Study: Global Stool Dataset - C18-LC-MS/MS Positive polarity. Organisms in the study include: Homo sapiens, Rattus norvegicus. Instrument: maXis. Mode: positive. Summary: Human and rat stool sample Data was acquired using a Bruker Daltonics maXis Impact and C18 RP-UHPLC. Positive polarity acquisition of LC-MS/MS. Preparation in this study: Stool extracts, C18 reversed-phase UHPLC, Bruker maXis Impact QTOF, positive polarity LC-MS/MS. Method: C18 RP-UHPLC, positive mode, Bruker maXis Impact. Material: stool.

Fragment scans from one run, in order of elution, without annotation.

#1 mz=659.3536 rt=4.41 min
(493.7874 m/z, 12.5),(493.2861 m/z, 12.7),(333.1396 m/z, 18.4),(313.1853 m/z, 12.1),(268.1274 m/z, 15.7),(246.1075 m/z, 24.7),(230.1559 m/z, 14.3),(229.1528 m/z, 100.0),(228.0968 m/z, 42.7),(226.1534 m/z, 34.6)
(201.1207 m/z, 10.4),(175.0705 m/z, 19.9),(157.0596 m/z, 25.8),(129.1013 m/z, 11.6)

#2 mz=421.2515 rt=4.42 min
(303.1691 m/z, 16.8),(208.0943 m/z, 7.5),(180.1010 m/z, 100.0),(133.0851 m/z, 6.4),(124.0750 m/z, 14.7)

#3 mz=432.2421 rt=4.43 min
(393.2093 m/z, 41.8),(361.1785 m/z, 30.6),(349.1824 m/z, 47.7),(317.1544 m/z, 24.7),(305.1525 m/z, 40.4),(263.1359 m/z, 28.1),(261.1289 m/z, 44.1),(180.1004 m/z, 100.0),(146.0210 m/z, 24.4),(133.0855 m/z, 52.3)
(126.0905 m/z, 26.7),(124.0731 m/z, 24.1),(120.0796 m/z, 51.1),(110.0719 m/z, 36.5)

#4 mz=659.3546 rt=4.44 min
(493.2856 m/z, 14.6),(333.1393 m/z, 15.4),(315.1288 m/z, 13.5),(268.1280 m/z, 18.1),(246.1076 m/z, 24.4),(230.1566 m/z, 13.2),(229.1537 m/z, 100.0),(228.0970 m/z, 50.2),(226.1539 m/z, 43.0),(175.0708 m/z, 27.4)
(159.0757 m/z, 15.3),(157.0601 m/z, 35.1),(147.0754 m/z, 14.8),(129.1017 m/z, 16.4)

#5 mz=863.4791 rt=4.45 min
(863.4791 m/z, 100.0),(560.2167 m/z, 2.8),(550.2518 m/z, 2.9),(398.2146 m/z, 3.0),(303.1686 m/z, 10.5),(301.1539 m/z, 2.8),(279.1712 m/z, 3.0),(249.1214 m/z, 3.2),(242.1477 m/z, 3.0),(213.1255 m/z, 3.3)
(180.1015 m/z, 3.9),(143.0828 m/z, 2.9),(129.1008 m/z, 4.0),(116.0691 m/z, 2.9)

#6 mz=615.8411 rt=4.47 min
(598.1478 m/z, 26.3),(303.1706 m/z, 41.9),(230.1569 m/z, 27.9),(229.1550 m/z, 100.0),(226.1550 m/z, 44.2),(187.1120 m/z, 23.9),(185.0923 m/z, 32.5),(182.0805 m/z, 40.2),(180.1018 m/z, 71.0),(159.0758 m/z, 56.5)
(157.0978 m/z, 24.8),(131.0819 m/z, 27.2),(129.1006 m/z, 31.6),(120.0811 m/z, 41.1)

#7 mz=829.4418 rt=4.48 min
(829.4419 m/z, 100.0),(826.4741 m/z, 1.9),(444.2510 m/z, 1.8),(376.1960 m/z, 2.0),(303.1713 m/z, 3.1),(272.1612 m/z, 1.9),(230.1610 m/z, 1.8),(229.1550 m/z, 4.4),(187.1096 m/z, 1.9),(182.0795 m/z, 4.1)
(180.1015 m/z, 5.9),(164.0713 m/z, 1.8),(133.0836 m/z, 3.1),(129.1003 m/z, 2.5)

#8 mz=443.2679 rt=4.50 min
(317.1476 m/z, 20.8),(299.1421 m/z, 16.8),(288.1216 m/z, 12.9),(274.1269 m/z, 19.7),(273.1245 m/z, 100.0),(255.1138 m/z, 21.9),(201.1233 m/z, 9.0),(180.1022 m/z, 42.2),(177.1138 m/z, 15.2),(166.0868 m/z, 10.2)
(145.0866 m/z, 9.9),(136.0755 m/z, 46.0),(133.0865 m/z, 32.9),(120.0806 m/z, 24.6)

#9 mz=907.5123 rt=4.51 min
(907.5120 m/z, 100.0),(462.2343 m/z, 1.3),(360.1073 m/z, 1.1),(327.1313 m/z, 1.1),(303.1714 m/z, 2.4),(279.1353 m/z, 1.2),(229.1225 m/z, 1.1),(229.0976 m/z, 1.1),(180.1016 m/z, 2.9),(177.1087 m/z, 1.1)
(155.0647 m/z, 1.6),(134.0871 m/z, 1.4),(133.0859 m/z, 1.5),(129.1044 m/z, 1.1)

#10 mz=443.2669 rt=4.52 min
(303.1696 m/z, 17.6),(299.1385 m/z, 12.9),(288.1223 m/z, 16.5),(274.1258 m/z, 15.5),(273.1235 m/z, 55.4),(255.1120 m/z, 16.9),(181.1035 m/z, 13.0),(180.1019 m/z, 100.0),(166.0860 m/z, 14.2),(152.0697 m/z, 9.9)
(136.0747 m/z, 22.3),(133.0864 m/z, 18.0),(124.0767 m/z, 10.8),(120.0814 m/z, 16.9)

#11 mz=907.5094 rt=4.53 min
(907.5089 m/z, 100.0),(522.2764 m/z, 3.7),(345.1836 m/z, 3.6),(303.1718 m/z, 8.6),(284.1295 m/z, 3.1),(263.1503 m/z, 3.5),(247.1113 m/z, 3.4),(229.1559 m/z, 3.6),(229.0972 m/z, 4.4),(215.1372 m/z, 3.7)
(180.1020 m/z, 5.8),(155.0689 m/z, 3.7),(133.0889 m/z, 3.6),(127.0356 m/z, 3.6)

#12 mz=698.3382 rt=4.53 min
(560.2052 m/z, 19.7),(515.2251 m/z, 20.9),(417.1567 m/z, 21.2),(416.1562 m/z, 62.2),(399.1274 m/z, 18.9),(303.1720 m/z, 19.6),(230.0761 m/z, 43.0),(229.0936 m/z, 17.2),(202.0817 m/z, 22.0),(180.1030 m/z, 24.4)
(160.0927 m/z, 18.0),(159.0913 m/z, 100.0),(132.1004 m/z, 20.0),(129.1002 m/z, 20.0)

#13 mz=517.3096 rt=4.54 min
(517.3082 m/z, 28.3),(226.1363 m/z, 21.1),(225.1333 m/z, 100.0),(214.1347 m/z, 6.2),(213.1316 m/z, 14.4),(208.1064 m/z, 7.5),(207.1219 m/z, 7.0),(180.1022 m/z, 26.8),(166.0858 m/z, 6.0),(162.1005 m/z, 17.2)
(129.1011 m/z, 9.1),(120.0788 m/z, 8.7),(116.0684 m/z, 6.7),(110.0706 m/z, 35.2)

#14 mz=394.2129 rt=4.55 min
(303.1687 m/z, 10.0),(272.1247 m/z, 6.6),(181.1035 m/z, 7.6),(180.1007 m/z, 100.0),(124.0752 m/z, 11.4)

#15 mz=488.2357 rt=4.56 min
(318.1140 m/z, 15.4),(317.1115 m/z, 100.0),(300.1031 m/z, 14.0),(299.1005 m/z, 82.3),(281.0913 m/z, 6.4),(180.1009 m/z, 5.5)

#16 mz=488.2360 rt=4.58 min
(485.2544 m/z, 4.9),(318.1143 m/z, 14.0),(317.1110 m/z, 100.0),(300.1040 m/z, 15.1),(299.1005 m/z, 82.5),(281.0892 m/z, 5.3),(180.1000 m/z, 14.0),(175.0868 m/z, 4.5),(159.0909 m/z, 4.7),(129.1013 m/z, 4.4)
(126.0894 m/z, 6.0),(120.0804 m/z, 11.2)

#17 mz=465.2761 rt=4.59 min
(447.1010 m/z, 24.8),(446.0943 m/z, 49.3),(430.0950 m/z, 17.9),(429.0842 m/z, 43.0),(428.0830 m/z, 100.0),(180.0993 m/z, 74.2),(166.0868 m/z, 19.8),(156.0728 m/z, 27.7),(150.0884 m/z, 19.3),(145.0847 m/z, 27.3)
(133.0854 m/z, 65.0),(129.1003 m/z, 41.4),(124.0757 m/z, 30.9),(120.0805 m/z, 31.5)

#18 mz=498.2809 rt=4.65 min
(493.2595 m/z, 8.0),(481.2591 m/z, 7.5),(437.2336 m/z, 10.2),(405.2043 m/z, 5.4),(393.2090 m/z, 11.7),(349.1799 m/z, 10.6),(205.0839 m/z, 8.6),(194.0835 m/z, 11.0),(181.1047 m/z, 10.3),(180.1006 m/z, 100.0)
(177.1114 m/z, 7.8),(136.0764 m/z, 7.8),(133.0850 m/z, 17.8),(120.0800 m/z, 7.2)

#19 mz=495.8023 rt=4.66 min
(494.1551 m/z, 9.9),(493.2549 m/z, 10.8),(481.2551 m/z, 8.9),(476.1422 m/z, 11.5),(476.1119 m/z, 11.8),(458.1255 m/z, 23.7),(458.0974 m/z, 23.9),(437.2313 m/z, 8.9),(208.0945 m/z, 11.1),(206.0797 m/z, 10.1)
(194.0831 m/z, 18.5),(180.1005 m/z, 100.0),(177.1107 m/z, 9.3),(133.0853 m/z, 19.9)

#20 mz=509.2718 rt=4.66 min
(509.2714 m/z, 100.0),(507.2683 m/z, 23.6),(506.7646 m/z, 34.4),(506.2628 m/z, 39.8),(488.1077 m/z, 20.0),(481.2620 m/z, 18.4),(471.1007 m/z, 19.2),(437.2298 m/z, 18.8),(303.1685 m/z, 16.9),(215.1381 m/z, 20.2)
(180.1005 m/z, 85.4),(136.0740 m/z, 21.0),(129.0998 m/z, 19.3),(120.0799 m/z, 29.3)

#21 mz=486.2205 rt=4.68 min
(349.1375 m/z, 7.3),(331.1261 m/z, 5.2),(318.1141 m/z, 19.1),(317.1118 m/z, 100.0),(300.1037 m/z, 10.7),(299.1010 m/z, 70.7),(281.0904 m/z, 5.1),(180.1010 m/z, 11.1),(138.0898 m/z, 10.3)

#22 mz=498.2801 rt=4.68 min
(496.1618 m/z, 9.5),(495.1546 m/z, 26.0),(478.1494 m/z, 18.8),(477.1450 m/z, 40.7),(460.1391 m/z, 15.1),(459.1350 m/z, 40.8),(375.1592 m/z, 7.4),(194.0840 m/z, 8.3),(183.1092 m/z, 6.6),(181.1024 m/z, 16.6)
(180.1006 m/z, 100.0),(133.0858 m/z, 6.7),(126.0901 m/z, 6.8),(121.0853 m/z, 6.8)

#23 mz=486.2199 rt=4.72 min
(484.2992 m/z, 6.5),(331.1262 m/z, 7.2),(318.1146 m/z, 15.1),(317.1108 m/z, 100.0),(303.1678 m/z, 8.5),(300.1039 m/z, 10.8),(299.0999 m/z, 56.5),(281.0899 m/z, 6.0),(229.1518 m/z, 7.1),(181.1021 m/z, 4.7)
(180.1006 m/z, 36.1),(168.0643 m/z, 4.4),(138.0910 m/z, 6.3),(124.0757 m/z, 7.6)

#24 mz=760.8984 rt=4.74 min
(616.3180 m/z, 14.0),(587.2642 m/z, 13.8),(580.8013 m/z, 18.4),(498.2169 m/z, 20.6),(454.1942 m/z, 38.4),(344.1427 m/z, 22.4),(272.1593 m/z, 15.5),(229.1176 m/z, 34.0),(219.1327 m/z, 87.8),(202.1253 m/z, 14.1)
(201.1222 m/z, 100.0),(180.1001 m/z, 16.4),(173.0907 m/z, 30.8),(129.1010 m/z, 13.5)

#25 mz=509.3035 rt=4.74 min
(488.1081 m/z, 32.8),(470.0956 m/z, 35.7),(235.1074 m/z, 21.8),(229.1542 m/z, 58.0),(229.1175 m/z, 34.3),(216.1325 m/z, 36.1),(207.1113 m/z, 37.6),(201.1219 m/z, 100.0),(180.1017 m/z, 95.8),(173.1268 m/z, 31.9)
(156.0986 m/z, 21.5),(133.0847 m/z, 25.7),(129.1015 m/z, 60.2),(120.0802 m/z, 98.4)

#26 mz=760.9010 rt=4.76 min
(645.3660 m/z, 11.8),(546.2826 m/z, 12.6),(516.2319 m/z, 16.6),(498.2230 m/z, 13.0),(454.1953 m/z, 17.2),(445.1902 m/z, 20.0),(344.1450 m/z, 16.5),(272.1599 m/z, 16.5),(229.1170 m/z, 36.1),(219.1324 m/z, 67.9)
(201.1229 m/z, 100.0),(180.1004 m/z, 18.4),(173.0917 m/z, 23.7),(129.1022 m/z, 12.9)

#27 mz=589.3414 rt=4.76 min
(572.1929 m/z, 13.0),(303.1677 m/z, 16.9),(215.1387 m/z, 12.6),(201.1174 m/z, 13.1),(199.0953 m/z, 14.1),(180.1007 m/z, 100.0),(177.1112 m/z, 25.2),(156.0762 m/z, 13.3),(155.0688 m/z, 14.9),(137.0585 m/z, 22.8)
(133.0847 m/z, 86.6),(129.1022 m/z, 20.0),(124.0762 m/z, 15.6),(104.0546 m/z, 13.4)

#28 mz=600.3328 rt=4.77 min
(437.2323 m/z, 28.3),(393.2088 m/z, 29.6),(349.1818 m/z, 16.2),(305.1574 m/z, 19.0),(303.1683 m/z, 30.1),(261.1299 m/z, 25.2),(215.1399 m/z, 16.9),(201.1212 m/z, 39.7),(180.1010 m/z, 100.0),(177.1125 m/z, 27.3)
(136.0739 m/z, 21.9),(133.0849 m/z, 39.6),(129.1010 m/z, 25.6),(120.0797 m/z, 25.5)

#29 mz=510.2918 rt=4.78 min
(316.1487 m/z, 18.0),(267.1193 m/z, 10.6),(229.1541 m/z, 39.2),(229.1167 m/z, 15.2),(216.1337 m/z, 22.5),(208.1127 m/z, 8.4),(207.1117 m/z, 19.7),(201.1230 m/z, 25.5),(180.1015 m/z, 29.4),(173.1285 m/z, 16.2)
(162.0917 m/z, 9.5),(129.1017 m/z, 49.4),(121.0838 m/z, 8.9),(120.0808 m/z, 100.0)

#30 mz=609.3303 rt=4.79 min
(609.3223 m/z, 33.5),(591.3140 m/z, 12.0),(484.2455 m/z, 10.6),(466.2375 m/z, 14.1),(437.2321 m/z, 9.1),(345.1770 m/z, 19.4),(344.1717 m/z, 54.8),(343.1650 m/z, 100.0),(317.1105 m/z, 11.9),(305.1587 m/z, 9.3)
(303.1727 m/z, 9.9),(180.1012 m/z, 52.0),(136.0738 m/z, 12.1),(133.0854 m/z, 13.0)

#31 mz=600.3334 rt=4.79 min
(357.1094 m/z, 22.6),(355.1161 m/z, 19.5),(349.1768 m/z, 18.7),(303.1685 m/z, 32.3),(229.1529 m/z, 23.1),(229.1171 m/z, 31.0),(201.1228 m/z, 39.4),(194.0799 m/z, 19.3),(180.1005 m/z, 100.0),(177.1106 m/z, 31.5)
(166.0892 m/z, 23.5),(133.0848 m/z, 33.2),(129.1014 m/z, 24.0),(120.0798 m/z, 31.3)

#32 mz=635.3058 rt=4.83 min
(635.3042 m/z, 14.7),(633.3366 m/z, 12.7),(510.2217 m/z, 4.6),(467.2365 m/z, 4.2),(344.1665 m/z, 21.1),(343.1645 m/z, 100.0),(319.1638 m/z, 6.2),(301.1524 m/z, 5.9),(273.1591 m/z, 4.2),(194.0803 m/z, 5.1)
(180.1018 m/z, 5.6),(166.0852 m/z, 8.8),(148.0751 m/z, 4.5)

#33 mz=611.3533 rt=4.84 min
(609.3245 m/z, 46.5),(486.2555 m/z, 14.0),(484.2438 m/z, 15.2),(470.2645 m/z, 17.7),(345.1779 m/z, 27.7),(344.1700 m/z, 71.9),(343.1634 m/z, 54.1),(303.1693 m/z, 27.2),(180.1006 m/z, 100.0),(177.1117 m/z, 31.5)
(166.0860 m/z, 14.0),(155.0695 m/z, 15.2),(133.0854 m/z, 44.7),(120.0801 m/z, 23.3)

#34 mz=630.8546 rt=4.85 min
(393.2097 m/z, 14.8),(349.1811 m/z, 15.1),(343.1634 m/z, 100.0),(329.1103 m/z, 12.1),(261.1260 m/z, 12.9),(229.1526 m/z, 19.0),(199.0955 m/z, 14.6),(180.1016 m/z, 46.8),(177.1122 m/z, 24.8),(159.0917 m/z, 12.5)
(136.0729 m/z, 12.1),(133.0867 m/z, 35.0),(129.1003 m/z, 16.5),(120.0813 m/z, 12.6)

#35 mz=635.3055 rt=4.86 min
(635.3080 m/z, 16.1),(633.3383 m/z, 11.5),(511.2245 m/z, 5.8),(510.2206 m/z, 5.8),(467.2392 m/z, 5.4),(466.2325 m/z, 5.4),(344.1674 m/z, 27.3),(343.1638 m/z, 100.0),(303.1680 m/z, 4.2),(180.1012 m/z, 11.6)
(136.0751 m/z, 4.7),(133.0853 m/z, 13.3)

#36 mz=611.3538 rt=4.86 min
(609.3280 m/z, 41.3),(591.3163 m/z, 32.7),(485.2479 m/z, 21.2),(484.2383 m/z, 18.3),(470.2642 m/z, 21.4),(467.2374 m/z, 23.5),(344.1707 m/z, 80.9),(343.1636 m/z, 53.4),(303.1679 m/z, 31.2),(238.1776 m/z, 27.1)
(180.1014 m/z, 100.0),(166.0860 m/z, 23.3),(133.0857 m/z, 32.9),(120.0806 m/z, 23.2)

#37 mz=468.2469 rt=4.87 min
(468.2480 m/z, 13.2),(345.1746 m/z, 23.7),(344.1727 m/z, 100.0),(343.1642 m/z, 24.8),(285.1590 m/z, 21.6),(180.1006 m/z, 5.3)

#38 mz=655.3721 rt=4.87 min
(653.8454 m/z, 34.0),(653.3449 m/z, 81.2),(652.8420 m/z, 90.7),(652.3430 m/z, 100.0),(481.2617 m/z, 42.2),(454.1966 m/z, 50.0),(349.1780 m/z, 24.2),(330.1185 m/z, 24.0),(305.1576 m/z, 30.6),(180.1013 m/z, 75.0)
(177.1139 m/z, 30.1),(136.0745 m/z, 27.0),(133.0860 m/z, 74.1),(120.0790 m/z, 28.4)

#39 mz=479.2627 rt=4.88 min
(460.1145 m/z, 18.3),(443.1063 m/z, 10.5),(442.1008 m/z, 38.8),(303.1685 m/z, 8.4),(215.1375 m/z, 13.7),(207.1130 m/z, 10.0),(201.0897 m/z, 8.0),(197.1327 m/z, 8.7),(181.1040 m/z, 15.7),(180.1009 m/z, 100.0)
(176.0733 m/z, 10.7),(166.0858 m/z, 9.3),(129.1021 m/z, 12.7),(120.0799 m/z, 14.4)

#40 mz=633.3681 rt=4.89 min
(631.3320 m/z, 6.2),(511.2236 m/z, 5.7),(510.2200 m/z, 7.6),(467.2379 m/z, 9.1),(344.1683 m/z, 18.5),(343.1639 m/z, 100.0),(303.1704 m/z, 5.8),(195.1228 m/z, 6.1),(180.1003 m/z, 19.5),(177.1111 m/z, 9.9)
(137.0599 m/z, 5.8),(133.0850 m/z, 24.8),(129.1029 m/z, 5.6),(120.0795 m/z, 6.5)

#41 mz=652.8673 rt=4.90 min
(525.2894 m/z, 49.6),(481.2612 m/z, 31.7),(454.1952 m/z, 60.7),(437.2300 m/z, 53.9),(393.2074 m/z, 49.5),(349.1852 m/z, 29.4),(329.1129 m/z, 34.6),(305.1540 m/z, 29.6),(303.1703 m/z, 46.0),(303.1326 m/z, 32.3)
(180.1004 m/z, 100.0),(177.1124 m/z, 35.1),(166.0860 m/z, 31.0),(133.0867 m/z, 70.0)

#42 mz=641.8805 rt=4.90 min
(569.3142 m/z, 22.4),(525.2834 m/z, 21.1),(498.2207 m/z, 25.4),(437.2349 m/z, 27.8),(357.1430 m/z, 42.5),(349.1837 m/z, 28.6),(325.1151 m/z, 29.7),(305.1867 m/z, 28.6),(305.1576 m/z, 23.9),(303.1687 m/z, 52.5)
(180.1011 m/z, 100.0),(177.1113 m/z, 21.9),(159.0890 m/z, 23.8),(133.0852 m/z, 61.9)

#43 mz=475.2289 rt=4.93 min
(460.1096 m/z, 26.7),(442.1003 m/z, 24.5),(349.1822 m/z, 11.5),(305.1833 m/z, 12.0),(303.1673 m/z, 11.8),(192.0991 m/z, 12.6),(189.1203 m/z, 19.9),(181.1045 m/z, 15.8),(180.0999 m/z, 100.0),(166.0852 m/z, 23.9)
(158.1169 m/z, 12.5),(136.0751 m/z, 13.3),(130.0835 m/z, 14.1),(124.0751 m/z, 13.1)

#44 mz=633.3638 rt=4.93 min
(512.2330 m/z, 14.3),(510.2223 m/z, 10.8),(469.2538 m/z, 19.3),(345.1685 m/z, 5.6),(344.1704 m/z, 100.0),(343.1617 m/z, 60.5),(303.1645 m/z, 7.1),(201.1221 m/z, 4.5),(180.1007 m/z, 24.7),(133.0866 m/z, 8.6)
(129.1011 m/z, 6.3),(120.0792 m/z, 7.4)

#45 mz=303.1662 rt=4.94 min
(285.1162 m/z, 7.1),(257.1236 m/z, 18.9),(243.1092 m/z, 9.8),(228.0872 m/z, 7.4),(181.1025 m/z, 20.2),(180.0990 m/z, 100.0),(162.0879 m/z, 14.3),(149.0942 m/z, 7.6),(138.0901 m/z, 19.1),(124.0741 m/z, 15.9)
(121.0871 m/z, 9.1),(120.0801 m/z, 17.7),(110.0936 m/z, 9.0),(110.0579 m/z, 6.7)

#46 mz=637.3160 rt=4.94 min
(637.3165 m/z, 27.6),(512.2330 m/z, 14.2),(470.2560 m/z, 5.5),(469.2506 m/z, 16.8),(346.1738 m/z, 4.6),(345.1724 m/z, 19.2),(344.1692 m/z, 100.0),(343.1621 m/z, 35.2),(180.0997 m/z, 11.7)

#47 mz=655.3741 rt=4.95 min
(652.3262 m/z, 14.1),(456.2052 m/z, 32.9),(343.1591 m/z, 18.6),(331.1695 m/z, 13.6),(322.1306 m/z, 13.8),(321.1259 m/z, 19.6),(303.1621 m/z, 16.9),(195.1215 m/z, 15.7),(180.0998 m/z, 59.4),(178.1113 m/z, 13.6)
(177.1085 m/z, 45.8),(155.0676 m/z, 14.5),(137.0565 m/z, 17.7),(133.0843 m/z, 100.0)

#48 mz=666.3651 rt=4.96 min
(525.2842 m/z, 40.7),(481.2544 m/z, 67.9),(437.2299 m/z, 59.5),(394.2104 m/z, 38.0),(393.2067 m/z, 64.6),(349.1742 m/z, 71.4),(305.1541 m/z, 49.4),(261.1275 m/z, 40.8),(215.1355 m/z, 50.0),(180.0990 m/z, 99.3)
(177.1115 m/z, 73.2),(166.0825 m/z, 56.5),(136.0743 m/z, 43.8),(133.0842 m/z, 100.0)

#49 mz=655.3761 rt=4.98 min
(456.2094 m/z, 24.1),(343.1613 m/z, 20.3),(341.1440 m/z, 100.0),(335.1559 m/z, 11.9),(303.1676 m/z, 23.2),(303.1315 m/z, 11.5),(301.1505 m/z, 15.1),(217.0684 m/z, 11.8),(180.0994 m/z, 48.4),(177.1105 m/z, 29.0)
(166.0837 m/z, 15.1),(133.0827 m/z, 35.5),(129.1022 m/z, 14.6),(120.0821 m/z, 11.7)

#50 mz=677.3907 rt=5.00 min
(456.2105 m/z, 41.5),(430.1937 m/z, 22.1),(360.1550 m/z, 29.1),(303.1684 m/z, 16.4),(287.1484 m/z, 17.4),(283.1744 m/z, 16.8),(180.0998 m/z, 37.9),(177.1098 m/z, 51.5),(175.0949 m/z, 13.3),(155.0693 m/z, 31.7)
(133.0855 m/z, 100.0),(129.1010 m/z, 17.0),(120.0808 m/z, 25.2),(111.0430 m/z, 16.2)

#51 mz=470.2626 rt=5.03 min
(470.2635 m/z, 39.2),(468.3034 m/z, 5.9),(468.2468 m/z, 6.2),(450.1257 m/z, 5.6),(346.1822 m/z, 24.3),(345.1790 m/z, 100.0),(344.1714 m/z, 86.6),(343.1640 m/z, 11.4),(285.1598 m/z, 11.7),(271.1423 m/z, 6.8)
(180.1011 m/z, 22.1),(166.0852 m/z, 16.5),(156.0755 m/z, 14.2),(110.0707 m/z, 10.3)

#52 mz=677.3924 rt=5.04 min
(431.1977 m/z, 35.0),(430.1981 m/z, 44.8),(360.1530 m/z, 31.2),(359.1390 m/z, 21.5),(321.1769 m/z, 29.1),(303.1681 m/z, 49.8),(229.1552 m/z, 35.7),(219.0782 m/z, 20.4),(180.1007 m/z, 100.0),(177.1105 m/z, 27.2)
(168.1005 m/z, 25.1),(155.0716 m/z, 24.6),(133.0851 m/z, 53.1),(129.1018 m/z, 27.1)

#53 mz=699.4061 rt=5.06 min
(303.1677 m/z, 22.2),(243.1237 m/z, 15.8),(239.1462 m/z, 15.3),(199.0956 m/z, 19.0),(195.1186 m/z, 27.5),(180.1016 m/z, 52.6),(177.1118 m/z, 46.7),(168.0993 m/z, 16.9),(155.0688 m/z, 20.1),(136.0772 m/z, 17.7)
(133.0848 m/z, 100.0),(129.1022 m/z, 17.5),(120.0796 m/z, 18.5),(111.0444 m/z, 15.7)

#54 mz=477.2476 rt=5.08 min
(442.1047 m/z, 28.1),(329.1144 m/z, 16.5),(311.1965 m/z, 15.9),(308.1643 m/z, 16.6),(301.1595 m/z, 18.3),(291.1186 m/z, 19.9),(201.1256 m/z, 21.1),(180.1013 m/z, 100.0),(173.0956 m/z, 23.6),(166.0857 m/z, 14.6)
(159.1164 m/z, 16.8),(124.0750 m/z, 17.1),(119.0852 m/z, 14.8),(111.0781 m/z, 15.3)

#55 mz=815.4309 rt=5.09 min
(477.2468 m/z, 7.6),(322.1834 m/z, 23.1),(321.1797 m/z, 100.0),(319.1648 m/z, 12.8),(304.1704 m/z, 9.6),(303.1691 m/z, 55.0),(301.1516 m/z, 10.6),(293.1859 m/z, 12.5),(275.1749 m/z, 15.3),(196.0952 m/z, 16.1)
(180.1008 m/z, 7.6),(178.0851 m/z, 17.4),(168.1017 m/z, 28.0),(150.0912 m/z, 10.6)

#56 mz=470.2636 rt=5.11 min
(470.2633 m/z, 43.7),(346.1825 m/z, 16.7),(345.1796 m/z, 100.0),(344.1711 m/z, 8.7),(285.1577 m/z, 4.6),(180.1008 m/z, 7.6),(166.0858 m/z, 9.8)

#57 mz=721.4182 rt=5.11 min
(598.2959 m/z, 12.6),(597.2886 m/z, 12.3),(477.2473 m/z, 13.5),(474.2143 m/z, 14.4),(473.2121 m/z, 42.1),(472.2043 m/z, 100.0),(371.2249 m/z, 11.6),(303.1679 m/z, 17.6),(301.1516 m/z, 11.7),(180.1008 m/z, 40.5)
(177.1106 m/z, 28.5),(155.0710 m/z, 12.6),(133.0851 m/z, 70.9),(129.0992 m/z, 11.7)

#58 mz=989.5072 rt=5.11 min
(497.2731 m/z, 21.5),(496.2597 m/z, 20.6),(495.2559 m/z, 51.0),(479.2603 m/z, 39.2),(478.2504 m/z, 31.8),(477.2462 m/z, 100.0),(461.2493 m/z, 18.6),(419.2423 m/z, 12.7),(417.2270 m/z, 14.2),(371.2213 m/z, 16.2)
(303.1658 m/z, 19.1),(247.1328 m/z, 37.9),(180.1021 m/z, 18.3),(175.1475 m/z, 15.1)

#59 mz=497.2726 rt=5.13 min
(419.2422 m/z, 55.6),(401.2293 m/z, 70.4),(383.2207 m/z, 52.9),(359.2200 m/z, 87.1),(341.2086 m/z, 53.3),(247.1321 m/z, 100.0),(201.1269 m/z, 68.2),(184.0716 m/z, 75.0),(180.1006 m/z, 76.3),(173.1303 m/z, 54.9)
(171.1156 m/z, 58.1),(159.1158 m/z, 70.1),(157.0996 m/z, 57.4),(133.0997 m/z, 55.2)

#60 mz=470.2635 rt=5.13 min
(470.2637 m/z, 48.5),(346.1827 m/z, 23.3),(345.1795 m/z, 100.0),(344.1703 m/z, 8.4),(285.1564 m/z, 5.8),(272.1503 m/z, 4.0),(271.1393 m/z, 4.4),(180.1002 m/z, 17.8),(166.0863 m/z, 12.6),(156.0777 m/z, 5.0)
(110.0709 m/z, 4.6)
